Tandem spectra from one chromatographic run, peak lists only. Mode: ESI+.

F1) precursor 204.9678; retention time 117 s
m/e:
139.0511,145.0230,153.9551,154.0757,161.0618,162.9663,163.0250,181.0159,181.0342,183.0818
Abund:
36,76,39,46,48,39,78,36,35,100

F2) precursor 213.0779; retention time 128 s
m/e:
83.0883,84.9611,147.0382,148.0399,160.0437,161.0658,169.0544,179.0005,205.0173,213.0783
Abund:
16,15,28,21,25,57,14,21,35,100

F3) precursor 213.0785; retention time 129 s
m/e:
89.0605,126.0933,143.9942,147.0396,161.0672,179.0011,191.0701,195.1194,205.0163,213.0777
Abund:
22,15,11,52,17,35,13,13,16,100

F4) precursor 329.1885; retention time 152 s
m/e:
89.0598,90.0627,133.0861,134.0888,144.0773,166.0904,177.1140,188.1058,221.1387,283.1744
Abund:
100,12,65,6,31,20,21,12,9,8

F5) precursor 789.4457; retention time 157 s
m/e:
89.0604,133.0850,177.1148,768.4731,769.4546,785.4988,786.4973,787.4114,789.4456
Abund:
2,2,1,1,1,3,3,1,100

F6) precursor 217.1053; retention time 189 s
m/e:
101.0574,119.0898,126.0976,134.9999,144.0478,163.1527,166.0187,170.1889,199.1765,217.1063
Abund:
6,10,4,12,4,6,5,8,8,100

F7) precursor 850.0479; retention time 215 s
m/e:
243.9417,245.9380,246.9218,319.9338,655.9745,675.9750,807.9990,809.0039,850.0510
Abund:
6,8,4,3,3,7,100,20,11

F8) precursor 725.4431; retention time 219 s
m/e:
133.0888,392.2872,411.2514,412.2538,413.2676,414.2718,415.2768,431.2762,723.3175
Abund:
4,3,43,17,100,23,7,5,12

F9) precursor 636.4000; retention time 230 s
m/e:
89.0598,133.0854,177.1124,371.2284,495.3906,539.4137,540.4158,556.4417,557.4399,561.3998
Abund:
28,40,20,7,7,68,19,100,21,83

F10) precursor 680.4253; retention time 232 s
m/e:
89.0599,133.0862,177.1123,257.2480,583.4418,584.4448,600.4666,601.4718,602.4698,605.4244
Abund:
17,23,7,6,51,18,100,23,7,70

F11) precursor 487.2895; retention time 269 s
m/e:
89.0596,121.0650,133.0855,166.0915,177.1143,183.1743,227.2017,228.2041,333.1900,487.2880
Abund:
19,4,18,4,5,4,100,14,3,58

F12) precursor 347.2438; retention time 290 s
m/e:
85.1018,227.2006,228.2036,284.2933,345.2272
Abund:
3,100,32,8,3

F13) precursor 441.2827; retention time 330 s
m/e:
121.1027,123.1124,133.1042,135.1150,149.1348,177.1691,187.0601,205.2013,227.2011,441.2819
Abund:
3,3,3,3,3,3,3,2,3,100

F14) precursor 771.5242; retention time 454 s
m/e:
227.1997,228.2082,311.2927,363.1661,487.3240,545.3251,546.3217,767.5637,768.5875,771.5247
Abund:
8,4,3,2,2,23,3,2,3,100

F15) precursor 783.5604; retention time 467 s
m/e:
117.0937,171.1375,172.1436,227.2012,228.2056,309.2785,310.2818,367.3572,780.6138,783.5598
Abund:
2,7,2,14,5,3,2,5,3,100

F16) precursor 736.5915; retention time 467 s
m/e:
171.1392,199.1689,227.2012,228.2048,255.2338,283.2639,284.2674,311.2949,367.3581,736.5934
Abund:
18,7,100,16,10,13,5,7,6,48

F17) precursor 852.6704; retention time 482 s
m/e:
171.1388,199.1696,227.2013,228.2055,255.2328,256.2358,311.2950,312.2986,807.9995,852.6779
Abund:
100,13,89,14,96,13,96,22,13,75

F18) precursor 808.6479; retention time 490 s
m/e:
171.1378,199.1701,227.2008,228.2048,255.2325,256.2361,283.2641,311.2945,312.2983,808.6512
Abund:
31,19,100,14,95,17,11,28,6,66

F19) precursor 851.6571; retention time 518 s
m/e:
199.1706,227.2011,228.2043,255.2326,256.2363,283.2643,284.2681,311.2958,808.0038
Abund:
6,100,16,62,10,95,16,7,14

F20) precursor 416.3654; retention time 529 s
m/e:
122.0742,123.0813,135.0809,150.0671,151.0762,152.0806,177.0918,191.1067,205.1216,416.3652
Abund:
2,4,2,10,62,8,3,15,2,100

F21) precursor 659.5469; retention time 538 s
m/e:
227.2013,228.2040,255.2328,256.2360,283.2642,284.2676
Abund:
100,16,91,18,96,15

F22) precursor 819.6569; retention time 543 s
m/e:
227.2016,228.2046,255.2323,256.2353,283.2635,284.2679,311.2954,312.2985
Abund:
30,6,100,16,99,16,28,8

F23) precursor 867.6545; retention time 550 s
m/e:
227.1986,311.2958,459.2212,460.2281,533.2557,592.2647,593.2758,594.2796,865.7112,867.6520
Abund:
14,12,12,21,45,26,75,17,21,100

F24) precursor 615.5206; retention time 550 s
m/e:
199.1740,227.2010,228.2058,255.2303,256.2339,283.2642,284.2635,307.3108,311.2909,613.3480
Abund:
12,100,12,56,4,98,11,4,15,5

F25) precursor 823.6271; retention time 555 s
m/e:
227.2010,228.2082,255.2299,256.2365,283.2646,309.2766,311.2949,820.6838,821.6888,823.6260
Abund:
7,2,9,5,5,4,4,11,7,100

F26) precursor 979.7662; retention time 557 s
m/e:
255.2325,283.2641,284.2668,311.2956,312.3017
Abund:
14,100,19,12,4

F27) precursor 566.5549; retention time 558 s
m/e:
264.2737,282.2828,284.2960,302.3086,310.3110,311.3127,327.3396,548.5436,549.5544,566.5603
Abund:
28,62,33,28,56,19,41,100,36,82

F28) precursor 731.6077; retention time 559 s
m/e:
227.2027,228.2055,229.2076,255.2323,256.2365,283.2643,284.2690,311.2956,312.2962,313.2999
Abund:
74,12,7,92,22,100,23,63,14,4

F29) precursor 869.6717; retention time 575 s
m/e:
446.2161,459.2139,460.2258,461.2349,533.2565,534.2596,592.2705,593.2798,594.2861,869.6733
Abund:
3,5,5,4,17,3,10,23,3,100

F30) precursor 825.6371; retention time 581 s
m/e:
131.0883,256.2278,283.2639,284.2593,309.2847,473.9190,569.3904,822.6983,823.6839,825.6376
Abund:
1,1,6,2,1,1,2,2,1,100

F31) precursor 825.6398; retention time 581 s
m/e:
243.2942,283.2589,284.2631,309.2802,416.3696,569.4108,597.3778,821.7119,823.3271,825.6417
Abund:
1,4,2,2,1,2,1,1,1,100

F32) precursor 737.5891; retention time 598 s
m/e:
117.0922,146.0898,265.1561,283.2577,294.2280,309.2841,481.3565,489.8272,735.4637,737.5923
Abund:
2,1,2,2,1,4,2,1,7,100

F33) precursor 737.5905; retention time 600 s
m/e:
108.0865,117.0915,146.1117,175.1347,233.1793,283.2601,309.2788,311.3014,735.4581,737.5886
Abund:
2,4,1,1,1,5,5,1,1,100

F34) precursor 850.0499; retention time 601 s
m/e:
243.9419,245.9372,246.9182,283.2667,319.9358,583.9733,675.9808,807.9999,809.0070,850.0456
Abund:
8,19,11,12,7,7,12,100,18,17

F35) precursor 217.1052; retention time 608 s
m/e:
81.0434,122.0692,131.0620,144.9775,162.0889,164.9094,176.1089,188.1113,198.1222,217.1049
Abund:
12,14,11,12,12,10,14,16,11,100

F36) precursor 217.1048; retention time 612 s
m/e:
74.9313,116.9722,128.0527,181.1572,193.0288,213.9733,217.1060
Abund:
8,6,5,7,12,6,100

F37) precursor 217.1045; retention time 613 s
m/e:
92.9499,116.0796,125.0635,133.9304,137.0132,151.9406,154.0348,164.9067,192.9659,217.1064
Abund:
12,14,12,28,16,31,14,13,15,100

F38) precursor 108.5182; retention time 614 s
m/e:
87.0050,94.0122,97.0113,97.9490,105.0162,106.0149,107.0146
Abund:
16,14,100,14,16,88,36

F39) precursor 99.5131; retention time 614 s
m/e:
74.9395,83.0863,87.0042,88.0049,89.0044,97.0100,97.0963,98.0069
Abund:
4,4,14,22,8,100,5,4

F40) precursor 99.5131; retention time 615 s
m/e:
74.9375,77.9989,87.0051,88.0057,92.9477,96.0106,97.0104,98.0086
Abund:
4,4,31,28,4,36,100,18

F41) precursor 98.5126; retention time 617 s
m/e:
86.0063,87.0050,88.0031,95.0126,96.0101,97.0105
Abund:
6,100,10,9,78,49

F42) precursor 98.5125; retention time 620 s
m/e:
77.9999,87.0050,88.0230,90.9470,95.0129,96.0102,97.0093
Abund:
8,63,6,4,15,100,32

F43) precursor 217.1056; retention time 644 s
m/e:
79.0574,128.9533,151.0090,167.0194,174.9591,175.9762,192.9672,193.9880,195.0161,217.1053
Abund:
11,12,14,12,12,14,10,10,15,100

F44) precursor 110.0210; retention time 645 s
m/e:
87.0044,87.0585,95.0112,96.0102,99.0140,104.0168,105.0169,108.0212
Abund:
67,3,7,100,8,7,35,7

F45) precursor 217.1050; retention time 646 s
m/e:
113.9674,128.9573,145.9667,146.9641,175.0859,175.9761,177.9481,193.9936,212.9565,217.1062
Abund:
9,9,9,10,10,22,11,10,12,100

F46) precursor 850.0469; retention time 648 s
m/e:
245.9386,246.9246,299.9299,451.9529,543.9573,563.9758,675.9856,808.0011,809.0042,850.0531
Abund:
6,8,5,4,5,6,8,100,18,12

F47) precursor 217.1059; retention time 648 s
m/e:
84.9598,119.9520,136.9520,144.9816,151.9404,169.9538,192.9564,194.9801,195.9731,217.1065
Abund:
6,7,7,7,18,8,6,6,9,100

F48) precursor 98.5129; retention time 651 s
m/e:
77.9992,84.0040,86.0054,87.0051,87.0912,88.0034,95.0114,96.0097
Abund:
8,5,5,46,7,6,6,100

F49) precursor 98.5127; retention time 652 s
m/e:
86.0083,87.0052,87.0724,87.0998,90.9471,96.0097,96.1120
Abund:
14,83,3,5,13,100,6

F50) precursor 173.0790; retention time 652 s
m/e:
117.9462,130.9674,131.9534,136.9795,148.9773,149.9433,150.0160,155.0522,167.9561,173.0776
Abund:
12,68,15,16,32,35,45,12,18,100

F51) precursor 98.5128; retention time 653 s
m/e:
82.9952,83.0883,86.0084,87.0048,95.0119,95.9933,96.0093
Abund:
11,12,15,100,33,8,62

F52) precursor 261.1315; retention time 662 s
m/e:
100.1098,166.9783,184.9946,189.1694,192.9150,203.9451,209.0672,213.8871,214.0302,261.1337
Abund:
12,9,8,12,11,10,8,9,14,100

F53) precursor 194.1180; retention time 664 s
m/e:
113.9665,117.9365,126.9230,135.0435,138.0593,146.9607,161.9567,164.9819,170.9695,194.1199
Abund:
12,13,12,40,14,14,16,29,14,100

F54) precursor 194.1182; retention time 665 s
m/e:
89.0637,94.9800,129.9469,135.0430,136.9530,148.9878,159.9686,162.9719,164.9826,194.1162
Abund:
24,11,11,48,11,15,15,12,40,100

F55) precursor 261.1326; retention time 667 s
m/e:
128.9847,136.9819,143.0333,155.9771,203.1156,211.1161,217.1474,241.8572,243.1637,261.1301
Abund:
11,10,10,10,14,10,14,11,10,100

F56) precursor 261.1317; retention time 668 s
m/e:
102.9484,108.9577,149.9818,184.9964,197.0835,199.9446,217.9394,255.8857,255.9224,261.1308
Abund:
11,10,6,7,7,11,7,9,10,100

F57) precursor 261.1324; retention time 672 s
m/e:
102.0938,125.0676,136.9500,164.9700,166.9785,167.9835,171.0730,213.9807,255.9225,261.1297
Abund:
12,11,11,12,11,12,10,11,10,100

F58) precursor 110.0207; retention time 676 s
m/e:
77.0030,77.9971,86.0089,87.0047,88.0039,95.0125,95.0316,96.0100,99.9478,110.0185
Abund:
10,8,21,81,10,7,8,100,6,8

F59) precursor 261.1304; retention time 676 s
m/e:
135.9691,162.9629,164.9827,184.9990,219.9800,224.0508,225.8823,236.9471,241.9192,261.1275
Abund:
10,9,25,11,9,11,9,9,10,100

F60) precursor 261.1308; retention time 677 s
m/e:
98.9748,166.9868,171.0783,176.0643,200.9479,214.9321,215.1453,228.9387,259.1198,261.1304
Abund:
7,8,7,5,6,5,5,6,8,100

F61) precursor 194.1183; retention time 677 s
m/e:
89.0615,106.9623,135.0449,142.9387,144.9585,148.9902,164.9890,188.9330,190.9814,194.1164
Abund:
18,5,66,15,11,12,32,12,6,100

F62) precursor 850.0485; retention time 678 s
m/e:
212.9166,243.9442,245.9385,317.9394,543.9594,563.9679,675.9844,808.0020,808.9962,850.0547
Abund:
5,5,10,9,10,8,11,100,28,16

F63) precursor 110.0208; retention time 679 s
m/e:
77.9998,86.0071,87.0047,95.0125,96.0096,97.0120,99.0140,99.9466,100.9456,105.0146
Abund:
5,10,77,11,100,4,5,5,4,12

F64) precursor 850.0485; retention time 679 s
m/e:
125.0602,243.9388,245.9341,247.9328,523.9521,563.9572,675.9753,807.9998,809.0021,850.0444
Abund:
6,7,8,7,7,7,14,100,23,10

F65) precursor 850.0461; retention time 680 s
m/e:
212.9141,245.9372,246.9258,319.9359,563.9670,675.9863,695.9849,808.0003,809.0010,850.0433
Abund:
8,8,6,5,4,7,4,100,15,11

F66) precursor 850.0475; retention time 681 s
m/e:
175.9887,243.9451,245.9405,246.9260,523.9548,655.9697,675.9765,808.0019,809.0101,850.0488
Abund:
6,6,12,7,6,6,11,100,10,18

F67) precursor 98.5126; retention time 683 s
m/e:
87.0040,95.9645,96.0095
Abund:
12,5,100

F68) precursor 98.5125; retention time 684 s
m/e:
86.0093,87.0046,95.0081,96.0096
Abund:
14,100,16,97

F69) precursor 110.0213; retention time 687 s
m/e:
87.0057,95.0144,95.9769,96.0100,99.9496
Abund:
56,28,4,100,18

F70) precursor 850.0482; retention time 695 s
m/e:
175.9868,182.9688,245.9376,319.9444,543.9643,675.9754,808.0006,808.9987,810.0043,850.0448
Abund:
5,3,13,4,4,6,100,21,4,8

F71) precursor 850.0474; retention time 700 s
m/e:
245.9399,248.9221,319.9395,359.9442,563.9738,675.9806,808.0027,809.0022,810.0014,850.0449
Abund:
11,4,4,5,5,10,100,12,5,10

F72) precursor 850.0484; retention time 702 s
m/e:
212.9155,245.9356,299.9293,319.9319,543.9426,583.9689,675.9794,807.9999,809.0027,850.0471
Abund:
8,5,6,4,3,4,14,100,25,9

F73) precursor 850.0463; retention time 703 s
m/e:
175.9929,245.9383,246.9237,675.9845,808.0013,809.0057,850.0500
Abund:
4,6,5,8,100,15,12

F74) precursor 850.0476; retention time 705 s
m/e:
228.9184,245.9378,246.9216,247.9316,299.9278,563.9623,675.9809,808.0012,809.0119,850.0409
Abund:
4,10,10,5,6,5,12,100,17,7

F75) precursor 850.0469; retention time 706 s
m/e:
245.9379,246.9216,248.9198,299.9311,563.9626,655.9670,675.9828,808.0023,809.0043,850.0463
Abund:
9,7,5,5,5,6,8,100,19,11

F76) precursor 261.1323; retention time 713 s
m/e:
83.0833,113.0665,137.1350,140.0527,226.8945,259.1116,261.1318
Abund:
6,10,6,5,6,12,100

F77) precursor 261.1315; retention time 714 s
m/e:
121.1042,200.1879,227.0731,228.8904,234.0918,247.1518,261.1325
Abund:
9,13,11,11,11,5,100

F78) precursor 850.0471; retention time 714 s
m/e:
243.9419,245.9371,246.9229,247.9341,248.9186,543.9633,675.9791,808.0005,809.0074,850.0459
Abund:
6,13,5,4,6,4,13,100,15,11

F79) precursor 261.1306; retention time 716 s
m/e:
85.0641,156.1775,259.1116,261.1302
Abund:
10,11,4,100

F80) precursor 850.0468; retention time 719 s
m/e:
175.9891,212.9176,243.9419,245.9382,246.9235,675.9788,808.0010,809.0018,850.0418
Abund:
4,5,4,10,3,12,100,15,8

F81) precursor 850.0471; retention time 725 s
m/e:
245.9389,246.9237,299.9287,319.9322,675.9782,808.0020,809.0048,810.0213,850.0535
Abund:
8,3,4,4,15,100,19,3,15

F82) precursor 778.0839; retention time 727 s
m/e:
87.0414,133.0876,243.9420,347.9897,449.9514,561.9818,579.9694,693.9903,695.0054,736.0460
Abund:
11,10,15,10,11,11,12,100,30,43

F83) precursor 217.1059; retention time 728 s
m/e:
129.1261,151.9338,185.9051,217.1059
Abund:
4,14,9,100

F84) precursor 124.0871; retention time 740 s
m/e:
83.0653,117.9610,124.0879
Abund:
13,8,100

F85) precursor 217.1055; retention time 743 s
m/e:
99.0409,174.1924,184.9236,198.1840,200.2041,217.1082
Abund:
7,8,7,4,10,100

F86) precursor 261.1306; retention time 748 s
m/e:
200.1221,231.8989,238.8897,243.2130,261.1295
Abund:
3,4,6,9,100

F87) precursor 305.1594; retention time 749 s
m/e:
199.1660,213.8845,256.9005,303.1407
Abund:
52,30,28,100

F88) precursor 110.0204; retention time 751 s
m/e:
86.0099,87.0047,95.0088,96.0103,99.0181,100.0126
Abund:
17,100,11,43,14,8

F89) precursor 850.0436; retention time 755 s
m/e:
225.9312,245.9378,247.9370,299.9312,543.9593,563.9901,675.9821,807.9980,808.9969,850.0527
Abund:
5,22,8,6,6,5,8,100,22,16

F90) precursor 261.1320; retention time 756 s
m/e:
149.0138,201.2083,226.8873,236.8847,261.1342
Abund:
8,7,7,7,100

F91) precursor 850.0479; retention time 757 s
m/e:
185.9532,245.9365,247.9279,471.9460,543.9558,563.9686,675.9810,807.9973,808.9956,850.0445
Abund:
4,14,4,3,6,6,9,100,23,8

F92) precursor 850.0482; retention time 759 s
m/e:
245.9365,246.9203,256.9648,543.9626,563.9729,583.9747,675.9836,808.0031,808.9967,850.0546
Abund:
15,6,4,7,8,4,14,100,10,9

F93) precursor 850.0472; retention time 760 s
m/e:
243.9417,245.9411,246.9213,248.9175,543.9592,655.9804,675.9781,808.0048,808.9908,850.0523
Abund:
9,13,6,5,6,7,8,100,13,10

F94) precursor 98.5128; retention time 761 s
m/e:
86.0077,87.0054,87.0675,90.9475,95.0113,96.0106
Abund:
11,100,5,12,17,88

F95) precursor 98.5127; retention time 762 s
m/e:
77.9968,79.0170,87.0043,96.0092
Abund:
11,12,85,100

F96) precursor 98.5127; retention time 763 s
m/e:
81.0677,86.0074,87.0055,90.9489,95.0129,96.0108
Abund:
8,17,74,7,7,100

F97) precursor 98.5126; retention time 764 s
m/e:
86.9417,87.0051,90.9466,95.0101,96.0088
Abund:
5,72,4,9,100

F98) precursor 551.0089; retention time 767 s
m/e:
95.0109,115.9628,117.9601,133.9716,245.9365,247.9345,250.9122,526.9981,527.9949,537.0006
Abund:
44,62,27,100,31,26,23,32,50,67

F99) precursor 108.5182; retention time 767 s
m/e:
86.0093,87.0041,94.9979,95.0149,96.0073,97.0094,99.9455,101.0222,104.0178,106.0135
Abund:
51,47,42,54,49,100,38,45,46,70

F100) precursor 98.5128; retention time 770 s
m/e:
78.0019,87.0047,88.0065,93.0088,95.0141,96.0110,97.0104
Abund:
4,76,18,4,10,100,52

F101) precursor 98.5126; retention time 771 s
m/e:
77.9987,79.0006,86.0073,86.9411,87.0045,88.0061,88.9537,90.9460,95.0121,96.0091
Abund:
17,8,4,7,52,14,9,9,7,100

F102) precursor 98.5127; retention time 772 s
m/e:
77.9964,86.0079,87.0058,89.0041,93.9589,96.0097,97.0093
Abund:
4,6,39,4,4,100,34

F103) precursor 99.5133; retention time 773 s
m/e:
87.0045,88.0062,88.0235,90.9484,96.0104,97.0101,98.0076
Abund:
38,12,4,4,41,100,9

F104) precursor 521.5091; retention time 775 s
m/e:
95.0108,185.9521,247.9338,386.4762,404.4860,451.4953,498.4937,498.9920,507.4981,508.0016
Abund:
17,17,23,17,35,36,60,32,100,18

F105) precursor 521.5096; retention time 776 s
m/e:
247.9335,395.4863,406.9921,442.4888,451.4920,452.0024,463.0047,498.4947,498.9975,507.4998
Abund:
12,28,9,25,52,12,16,80,12,100

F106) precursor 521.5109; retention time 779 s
m/e:
247.9324,395.4829,442.4855,442.9914,451.4950,451.9921,498.4996,498.9889,507.4995,508.0020
Abund:
21,19,22,10,82,17,65,12,100,21

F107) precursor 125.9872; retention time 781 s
m/e:
84.0560,84.9606,99.9466,102.9491,102.9704
Abund:
10,100,6,11,45

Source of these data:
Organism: Homo sapiens
Mass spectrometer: maXis
Run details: method: maXis QTOF LC-MS
Study: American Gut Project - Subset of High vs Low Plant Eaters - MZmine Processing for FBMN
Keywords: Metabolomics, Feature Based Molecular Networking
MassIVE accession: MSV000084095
